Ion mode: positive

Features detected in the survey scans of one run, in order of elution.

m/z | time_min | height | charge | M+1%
128.953 | 7.49 | 4.9e1 | - | -
238.055 | 7.50 | 3.4e1 | - | -
211.129 | 7.50 | 2.1e1 | - | -
165.125 | 7.51 | 7.1e1 | - | -
186.955 | 7.51 | 5.5e1 | - | -
123.120 | 7.51 | 1.3e1 | - | -
294.115 | 7.52 | 2.4e1 | - | -
130.012 | 7.52 | 1.9e1 | - | -
612.256 | 7.54 | 5.1e1 | - | -
110.020 | 7.54 | 1.5e1 | - | -
615.262 | 7.55 | 1.7e1 | - | -
107.089 | 7.56 | 1.7e1 | - | -
885.153 | 7.56 | 1.5e1 | - | -
177.126 | 7.57 | 6.1e1 | - | -
481.277 | 7.57 | 3.3e1 | - | -
384.154 | 7.57 | 1.9e1 | - | -
507.326 | 7.58 | 7.1e1 | 1 | 46
376.283 | 7.58 | 6.3e1 | - | -
362.268 | 7.58 | 4.9e1 | - | -
369.178 | 7.58 | 4.5e1 | - | -
267.056 | 7.58 | 4.4e1 | - | -
489.326 | 7.58 | 3.8e1 | - | -
1097.446 | 7.58 | 3.0e1 | 1 | 97
625.421 | 7.58 | 2.9e1 | - | -
1102.458 | 7.58 | 2.0e1 | - | -
253.062 | 7.58 | 1.9e1 | - | -
377.296 | 7.58 | 1.8e1 | - | -
313.218 | 7.58 | 1.7e1 | - | -
150.140 | 7.58 | 1.5e1 | - | -
365.172 | 7.58 | 1.4e1 | - | -
507.333 | 7.59 | 6.2e1 | 1 | 53
159.117 | 7.59 | 5.5e1 | - | -
167.141 | 7.59 | 3.6e1 | - | -
401.181 | 7.59 | 3.1e1 | - | -
125.096 | 7.59 | 1.7e1 | - | -
736.332 | 7.59 | 1.5e1 | - | -
686.385 | 7.59 | 4.1e1 | 1 | 39
301.234 | 7.59 | 2.2e1 | - | -
110.024 | 7.60 | 1.4e1 | - | -
112.965 | 7.60 | 1.2e1 | - | -
